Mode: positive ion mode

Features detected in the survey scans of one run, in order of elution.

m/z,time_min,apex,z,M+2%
790.559,8.15,1.7e4,-,-
742.542,8.15,1.4e4,1,-
669.415,8.15,1.4e4,-,-
848.537,8.15,1.4e4,1,-
792.581,8.15,1.3e4,-,-
770.499,8.15,1.3e4,1,22
752.796,8.15,1.2e4,-,-
783.212,8.15,1.1e4,1,-
778.818,8.15,1.0e4,-,-
301.075,8.15,1.0e4,-,-
846.523,8.15,9.4e3,1,-
793.549,8.15,9.1e3,-,-
822.528,8.15,7.3e3,1,-
878.578,8.15,6.5e3,1,28
745.479,8.15,6.5e3,-,-
791.552,8.15,5.6e3,-,-
217.104,8.15,5.3e3,-,-
818.597,8.15,5.3e3,1,-
710.509,8.15,5.1e3,-,-
896.534,8.15,4.9e3,1,-
722.495,8.15,4.4e3,-,-
711.529,8.15,4.3e3,1,-
711.406,8.15,3.9e3,1,-
740.536,8.15,1.7e4,-,-
741.535,8.15,1.7e4,-,-
437.191,8.15,7.6e3,-,-
359.238,8.15,6.1e3,-,-
719.461,8.15,5.7e3,1,-
337.104,8.15,4.4e3,-,-
599.500,8.15,4.4e3,1,-
713.439,8.16,6.0e3,-,-
612.434,8.19,6.4e3,1,-
681.575,8.19,6.7e3,-,-
748.524,8.19,5.1e3,-,-
383.202,8.21,9.1e3,-,-
651.565,8.21,7.5e3,1,-
293.282,8.21,5.3e3,1,-
351.288,8.22,4.6e3,-,-
421.234,8.22,4.4e3,1,-
365.200,8.23,8.3e3,1,-
421.228,8.23,4.4e3,1,-
353.242,8.23,4.3e3,-,-
284.295,8.23,2.9e4,1,-
719.626,8.23,1.2e4,1,15
451.316,8.23,1.2e4,-,-
291.269,8.23,4.3e3,-,-
229.142,8.24,5.6e3,-,-
236.073,8.25,4.8e3,-,-
724.519,8.26,5.5e3,-,-
341.304,8.26,5.1e3,1,-
354.284,8.26,6.9e3,-,-
494.564,8.28,9.1e3,1,-
336.325,8.29,2.7e4,1,-
399.250,8.30,4.7e3,-,-
568.428,8.30,6.5e3,1,22
744.562,8.30,6.4e3,-,-
280.098,8.30,3.9e3,-,-
640.587,8.32,4.6e3,1,-
516.385,8.32,4.0e3,-,-
740.519,8.33,6.1e3,-,-
217.104,8.34,7.3e3,-,-
357.136,8.34,7.3e3,-,-
428.334,8.34,6.4e3,1,-
610.575,8.35,4.1e3,1,-
718.538,8.37,8.3e3,-,-
312.090,8.37,4.2e3,1,24
341.303,8.37,1.9e4,1,-
149.081,8.38,4.8e3,-,-
284.295,8.38,4.0e3,-,-
229.139,8.39,7.3e3,-,-
633.150,8.39,4.1e3,1,43
425.213,8.40,5.8e3,1,-
744.555,8.41,8.7e3,1,-
406.268,8.42,5.3e3,-,-
820.611,8.43,4.2e3,-,-
229.142,8.44,7.8e3,-,-
406.263,8.44,5.6e3,-,-
166.105,8.45,5.4e3,-,-
776.585,8.45,6.7e3,1,-
685.433,8.46,1.2e4,1,10
665.461,8.46,6.7e3,-,-
663.452,8.47,2.9e4,-,-
733.558,8.47,8.4e3,-,-
359.241,8.47,5.8e3,-,-
737.514,8.47,5.7e3,1,-
567.378,8.47,7.1e3,1,9
708.505,8.48,2.6e4,1,11
217.107,8.48,7.7e3,-,-
688.532,8.48,2.7e4,1,10
693.489,8.48,9.9e3,1,-
522.594,8.49,1.2e4,1,7
644.507,8.50,2.7e4,1,6
649.463,8.50,1.7e4,1,8
284.296,8.51,1.4e4,-,-
393.215,8.51,6.4e3,-,-
605.437,8.52,3.0e4,1,-
600.482,8.52,2.7e4,1,6
628.513,8.52,4.5e3,1,-
471.331,8.52,4.4e3,-,-
517.386,8.52,2.6e4,1,5
556.456,8.52,2.2e4,1,5
540.460,8.52,7.6e3,1,10
512.428,8.52,7.3e3,1,-
584.485,8.52,7.1e3,1,-
427.304,8.52,6.6e3,-,-
473.361,8.53,1.0e4,1,-
236.070,8.53,4.7e3,1,-
247.167,8.54,4.7e3,-,-
229.139,8.57,8.0e3,-,-
766.568,8.58,5.0e3,-,-
236.073,8.58,4.2e3,-,-
149.023,8.59,1.3e4,-,-
429.240,8.59,6.1e3,1,10
413.470,8.60,1.9e4,1,-
166.106,8.61,5.7e3,-,-
229.139,8.63,6.9e3,-,-
766.565,8.64,5.2e3,-,-
401.336,8.64,4.0e3,-,-
234.040,8.65,2.0e4,-,-
220.023,8.65,6.2e3,-,-
401.342,8.65,4.7e3,1,-
236.070,8.65,4.5e3,-,-
136.021,8.65,4.4e3,-,-
806.564,8.66,3.3e4,-,-
301.075,8.66,4.4e3,-,-
754.533,8.66,3.0e4,1,-
811.596,8.66,4.6e3,1,-
459.301,8.67,9.8e3,-,-
220.023,8.67,6.2e3,1,-
248.055,8.67,4.6e3,-,-
403.239,8.67,4.4e3,1,-
481.284,8.67,4.1e3,1,-
236.073,8.67,3.9e3,-,-
734.563,8.72,4.5e3,-,-
550.629,8.73,8.0e3,1,9
321.316,8.75,3.2e4,1,3
338.673,8.75,2.7e4,1,-
303.302,8.75,5.7e3,1,-
217.104,8.80,6.8e3,-,-
166.106,8.81,5.4e3,-,-
312.324,8.84,1.2e4,1,4
217.107,8.84,6.3e3,-,-
419.316,8.86,3.9e3,1,-
441.297,8.87,5.4e3,1,-
520.509,8.91,1.0e4,1,8
560.497,8.91,5.8e3,1,9
229.139,8.92,5.9e3,-,-
217.104,8.94,6.3e3,-,-
332.335,9.00,1.4e4,-,-
393.210,9.00,8.6e3,-,-
280.099,9.00,7.6e3,-,-
310.312,9.00,6.0e3,-,-
316.932,9.00,5.8e3,-,-
217.107,9.03,6.5e3,-,-
217.104,9.11,6.2e3,-,-
229.142,9.12,5.6e3,-,-
217.107,9.14,6.0e3,-,-
149.931,9.14,1.4e4,-,-
147.931,9.17,1.4e4,-,-
229.142,9.24,5.8e3,-,-
217.104,9.27,7.2e3,-,-
166.104,9.29,5.1e3,-,-
217.107,9.31,7.2e3,-,-
229.139,9.32,5.8e3,-,-
166.106,9.34,5.5e3,-,-
166.103,9.45,5.3e3,-,-
229.142,9.46,6.3e3,-,-
429.371,9.46,7.8e3,1,-
229.139,9.46,6.4e3,-,-
217.104,9.50,8.1e3,-,-
284.297,9.50,1.4e4,-,-
141.002,9.50,8.4e3,-,-
312.331,9.50,7.5e3,-,-
393.216,9.50,7.1e3,-,-
375.210,9.50,7.0e3,-,-
236.073,9.51,4.4e3,-,-
229.142,9.52,8.4e3,-,-
149.081,9.53,5.0e3,-,-
553.387,9.56,8.8e3,1,9
531.407,9.56,4.5e3,-,-
217.107,9.60,8.3e3,-,-
229.142,9.60,7.2e3,-,-
229.142,9.66,7.2e3,-,-
220.026,9.70,4.7e3,-,-
217.107,9.73,9.0e3,-,-
220.023,9.79,5.2e3,1,-
229.142,9.84,7.0e3,-,-
220.023,9.85,5.3e3,-,-
416.365,9.90,5.5e3,1,-
229.139,9.91,7.7e3,-,-
738.547,9.92,5.5e3,1,17
393.212,10.00,7.7e3,-,-
280.098,10.00,7.1e3,-,-
167.995,10.00,5.0e3,-,-
346.258,10.00,4.6e3,-,-
236.073,10.01,5.5e3,1,-
229.142,10.01,9.4e3,-,-
279.092,10.02,1.1e4,-,-
217.104,10.02,1.1e4,-,-
123.091,10.03,1.2e4,-,-
109.076,10.03,5.6e3,-,-
220.023,10.03,5.4e3,1,-
361.233,10.03,5.3e3,-,-
166.107,10.05,6.7e3,-,-
220.026,10.09,5.0e3,-,-
217.107,10.10,1.1e4,-,-
361.236,10.14,5.3e3,-,-
518.494,10.15,2.3e4,1,7
217.104,10.16,1.0e4,-,-
217.107,10.17,1.0e4,-,-
220.026,10.18,4.9e3,-,-
430.378,10.21,2.5e4,1,-
217.107,10.23,1.0e4,-,-
229.142,10.23,8.4e3,-,-
125.084,10.23,2.0e4,-,-
220.026,10.23,5.1e3,1,-
220.023,10.25,4.8e3,1,-
220.026,10.34,3.8e3,-,-
236.073,10.40,5.3e3,1,6
217.104,10.41,9.8e3,-,-
229.139,10.42,7.9e3,-,-
220.023,10.47,5.3e3,1,-
220.026,10.48,4.8e3,-,-
141.001,10.50,8.6e3,-,-
338.343,10.50,7.8e3,1,-
310.311,10.50,5.8e3,-,-
167.992,10.50,4.6e3,-,-
138.102,10.51,7.2e3,-,-
150.102,10.51,5.8e3,-,-
111.091,10.51,1.1e4,1,-
97.076,10.53,5.6e3,-,-
437.190,10.57,5.6e3,1,-
236.073,10.57,9.5e3,-,-
185.115,10.57,7.2e3,-,-
118.123,10.58,3.0e4,-,-
106.059,10.58,2.7e4,-,-
669.417,10.58,2.3e4,1,-
361.234,10.58,1.7e4,-,-
121.966,10.58,1.3e4,-,-
359.240,10.58,1.3e4,-,-
166.107,10.58,1.2e4,-,-
217.104,10.58,1.1e4,-,-
713.442,10.58,9.8e3,-,-
149.931,10.58,9.7e3,-,-
326.875,10.58,6.7e3,-,-
301.075,10.58,5.9e3,1,-
441.298,10.58,4.3e3,-,-
204.124,10.58,3.9e3,-,-
100.112,10.58,3.9e3,-,-
165.112,10.59,2.4e4,-,-
158.965,10.59,2.2e4,-,-
148.087,10.59,9.3e3,-,-
189.114,10.59,6.2e3,-,-
162.102,10.59,4.0e3,-,-
177.113,10.59,3.8e3,-,-
305.157,10.59,3.1e4,1,-
922.554,10.59,1.1e4,-,-
880.580,10.59,5.5e3,-,-
213.114,10.59,4.5e3,-,-
723.493,10.60,2.5e4,-,-
790.555,10.60,2.1e4,-,-
896.540,10.60,1.6e4,-,-
738.526,10.60,1.3e4,-,-
721.471,10.60,1.3e4,-,-
818.596,10.60,1.2e4,-,-
309.089,10.60,1.1e4,-,-
722.504,10.60,1.0e4,-,-
695.459,10.60,7.5e3,-,-
306.895,10.60,4.7e3,-,-
769.551,10.60,3.3e4,-,-
728.522,10.60,2.6e4,1,61
791.559,10.60,2.2e4,2,-
494.809,10.60,2.2e4,-,-
198.940,10.60,2.1e4,-,-
842.521,10.60,1.9e4,1,-
404.786,10.60,1.7e4,2,-
780.062,10.60,1.5e4,-,-
328.898,10.60,1.0e4,-,-
858.592,10.60,1.0e4,-,-
764.056,10.60,9.7e3,-,-
765.051,10.60,9.5e3,-,-
772.059,10.60,9.3e3,-,-
845.531,10.60,8.6e3,-,-
860.614,10.60,8.1e3,1,-
784.065,10.60,7.8e3,-,-
216.950,10.60,7.3e3,-,-
822.637,10.60,5.2e3,-,-
319.194,10.61,3.2e4,1,-
232.927,10.61,3.0e4,-,-
700.525,10.61,3.0e4,-,-
321.209,10.61,2.6e4,-,-
424.777,10.61,2.5e4,2,-
603.531,10.61,2.5e4,-,-
575.504,10.61,2.4e4,1,-
362.236,10.61,2.3e4,-,-
464.747,10.61,2.2e4,2,-
502.328,10.61,2.2e4,1,-
720.556,10.61,2.0e4,-,-
463.742,10.61,2.0e4,2,-
476.313,10.61,2.0e4,1,-
477.753,10.61,1.8e4,-,-
748.591,10.61,1.8e4,-,-
426.318,10.61,1.8e4,2,-
381.741,10.61,1.7e4,2,-
378.765,10.61,1.7e4,-,-
717.577,10.61,1.6e4,-,-
605.548,10.61,1.5e4,1,-
395.757,10.61,1.5e4,2,-
450.733,10.61,1.3e4,2,-
797.623,10.61,1.3e4,-,-
838.627,10.61,1.3e4,-,-
405.786,10.61,1.3e4,-,-
425.783,10.61,1.3e4,-,-
410.762,10.61,1.2e4,2,-
257.939,10.61,1.2e4,-,-
766.043,10.61,1.2e4,-,-
422.760,10.61,1.2e4,-,-
777.545,10.61,1.2e4,-,-
490.811,10.61,1.1e4,-,-
689.558,10.61,1.1e4,-,-
736.586,10.61,1.1e4,-,-
702.537,10.61,1.1e4,-,-
339.219,10.61,1.1e4,-,-
751.050,10.61,1.0e4,-,-
369.743,10.61,9.8e3,-,-
364.258,10.61,9.6e3,-,-
336.220,10.61,9.2e3,-,-
394.749,10.61,9.2e3,-,-
293.176,10.61,9.2e3,-,-
331.843,10.61,9.1e3,-,-
361.271,10.61,8.9e3,-,-
435.767,10.61,8.4e3,-,-
461.804,10.61,8.1e3,-,-
759.053,10.61,8.0e3,-,-
270.922,10.61,8.0e3,-,-
334.204,10.61,7.2e3,-,-
473.734,10.61,7.1e3,-,-
382.747,10.61,7.1e3,-,-
529.727,10.61,6.6e3,-,-
199.951,10.61,6.2e3,-,-
383.786,10.61,5.5e3,-,-
807.081,10.61,4.9e3,-,-
445.822,10.61,4.8e3,-,-
526.326,10.61,4.8e3,-,-
599.499,10.61,4.7e3,-,-
385.276,10.61,4.1e3,-,-
548.408,10.61,3.9e3,-,-
372.273,10.61,2.3e4,2,-
627.532,10.61,2.1e4,1,19
601.520,10.61,1.6e4,1,-
773.615,10.61,1.5e4,-,-
100.957,10.61,1.5e4,-,-
472.733,10.61,1.3e4,-,-
143.979,10.61,1.1e4,-,-
753.543,10.61,1.1e4,-,-
299.890,10.61,9.0e3,-,-
142.985,10.61,8.8e3,-,-
360.849,10.61,8.5e3,-,-
377.739,10.61,8.3e3,-,-
471.723,10.61,8.2e3,-,-
625.516,10.61,7.1e3,-,-
265.900,10.61,6.5e3,-,-
549.486,10.61,5.9e3,-,-
860.504,10.61,5.7e3,-,-
537.715,10.61,5.2e3,-,-
286.896,10.61,4.9e3,-,-
421.776,10.61,4.6e3,-,-
422.231,10.61,4.5e3,-,-
486.245,10.61,4.3e3,-,-
145.979,10.61,4.0e3,-,-
407.756,10.62,2.3e4,2,-
248.900,10.62,1.6e4,-,-
347.817,10.62,1.6e4,-,-
577.519,10.62,1.4e4,1,-
420.763,10.62,1.2e4,-,-
242.913,10.62,1.1e4,-,-
246.864,10.62,1.0e4,-,-
167.985,10.62,8.7e3,-,-
231.898,10.62,7.0e3,-,-
393.741,10.62,6.3e3,-,-
472.235,10.62,5.5e3,-,-
434.301,10.62,4.4e3,-,-
419.755,10.62,3.9e3,-,-
163.990,10.62,3.1e4,-,-
165.986,10.62,3.1e4,-,-
124.957,10.62,1.5e4,-,-
406.748,10.62,1.3e4,-,-
335.169,10.62,1.0e4,-,-
289.891,10.62,8.8e3,-,-
463.263,10.62,5.5e3,-,-
394.242,10.62,5.4e3,-,-
306.891,10.62,5.3e3,-,-
420.257,10.62,4.2e3,-,-
138.994,10.63,1.8e4,-,-
953.426,10.63,1.2e4,-,-
303.884,10.63,8.7e3,-,-
951.414,10.63,6.1e3,-,-
979.443,10.63,6.0e3,-,-
135.992,10.63,5.6e3,-,-
363.789,10.63,4.3e3,-,-
